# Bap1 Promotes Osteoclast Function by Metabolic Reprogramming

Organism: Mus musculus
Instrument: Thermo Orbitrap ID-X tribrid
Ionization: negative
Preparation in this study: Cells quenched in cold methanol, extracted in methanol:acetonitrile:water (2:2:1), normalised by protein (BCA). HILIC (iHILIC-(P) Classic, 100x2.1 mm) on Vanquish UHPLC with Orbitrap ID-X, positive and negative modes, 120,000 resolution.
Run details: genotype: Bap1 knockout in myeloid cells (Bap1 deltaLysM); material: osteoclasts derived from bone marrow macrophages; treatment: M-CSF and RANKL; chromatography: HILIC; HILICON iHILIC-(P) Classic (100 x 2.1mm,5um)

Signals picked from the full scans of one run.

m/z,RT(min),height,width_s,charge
96.970,2.79,3.4e4,5,-
196.065,2.79,4.7e3,5,-
372.103,2.79,4.2e3,15,-
396.071,2.79,4.2e3,15,-
306.058,2.79,3.7e3,11,-
200.056,2.79,2.5e3,13,-
425.015,2.79,2.1e3,13,-
153.067,2.79,1.5e3,20,-
316.890,2.79,1.4e3,25,-
146.036,2.79,1.2e3,14,-
187.098,2.82,3.4e4,11,1
324.986,2.82,3.2e4,13,1
322.988,2.82,2.8e4,13,1
284.268,2.82,1.5e4,78,-
281.249,2.82,1.0e4,95,-
110.025,2.82,8.9e3,20,-
156.001,2.82,3.1e3,54,-
125.097,2.82,2.8e3,13,-
103.015,2.82,2.7e3,15,-
245.078,2.82,2.6e3,11,-
133.041,2.82,2.6e3,49,-
383.013,2.82,2.6e3,18,-
390.114,2.82,2.4e3,14,-
248.080,2.82,2.3e3,63,-
185.994,2.82,2.0e3,7,-
152.035,2.82,2.0e3,24,-
118.927,2.82,2.0e3,65,-
227.165,2.82,1.9e3,45,-
156.005,2.82,1.4e3,33,-
168.066,2.82,1.2e3,16,-
92.928,2.85,1.4e4,7,-
189.040,2.85,9.2e3,60,-
195.906,2.85,5.7e3,34,-
252.884,2.85,5.4e3,38,-
302.066,2.85,4.1e3,22,-
93.045,2.85,3.4e3,15,-
595.166,2.85,1.6e3,9,-
134.893,2.88,1.5e4,9,-
167.837,2.88,4.2e3,52,-
135.031,2.88,2.3e3,14,-
92.034,2.88,1.8e3,95,-
74.962,2.88,1.8e3,20,-
169.834,2.91,3.3e3,73,-
192.911,2.91,1.7e3,42,-
304.063,2.91,1.7e3,16,-
315.905,2.91,1.5e3,14,-
129.039,2.94,1.8e4,34,-
116.934,2.94,1.6e4,22,-
147.030,2.94,7.1e3,62,-
281.055,2.94,2.8e3,13,-
296.100,2.94,1.7e3,13,-
162.031,2.94,1.5e3,41,-
151.043,2.94,1.3e3,22,-
172.843,2.94,1.2e3,13,-
440.873,2.97,3.2e3,20,-
208.029,2.97,3.1e3,40,-
287.055,2.97,1.8e3,11,-
153.868,2.97,1.8e3,29,-
131.046,2.97,1.8e3,9,-
172.098,2.97,1.6e3,23,-
134.061,2.97,1.3e3,38,-
307.166,2.97,1.2e3,23,-
164.012,3.00,3.4e4,11,1
91.030,3.00,2.4e4,29,-
94.925,3.00,2.2e4,9,-
132.900,3.00,2.1e4,32,-
137.892,3.00,1.6e4,38,-
229.048,3.00,4.1e3,22,-
138.890,3.00,3.8e3,36,-
230.115,3.00,2.0e3,42,-
176.905,3.00,1.9e3,31,-
238.128,3.00,1.9e3,43,-
155.866,3.00,1.9e3,18,-
283.068,3.00,1.7e3,14,-
433.026,3.03,2.4e3,18,-
235.953,3.03,1.7e3,16,-
114.936,3.06,3.9e4,64,-
434.893,3.06,3.8e3,18,-
301.217,3.06,2.2e3,16,-
278.929,3.06,1.9e3,32,-
212.928,3.06,1.8e3,14,-
209.024,3.06,1.5e3,22,-
145.041,3.06,1.5e3,25,-
147.056,3.06,1.5e3,18,-
227.093,3.06,1.5e3,65,-
271.119,3.06,1.4e3,14,-
312.909,3.09,1.9e4,43,-
258.921,3.09,1.8e4,43,-
96.977,3.09,1.4e4,7,-
621.322,3.09,1.4e4,9,1
166.009,3.09,9.1e3,38,-
329.922,3.09,8.4e3,40,-
314.906,3.09,8.0e3,45,-
257.925,3.09,5.1e3,41,-
585.338,3.09,4.9e3,11,-
198.019,3.09,4.4e3,13,-
585.345,3.09,4.3e3,13,-
431.029,3.09,2.4e3,31,-
288.909,3.09,2.1e3,25,-
433.897,3.09,2.0e3,36,-
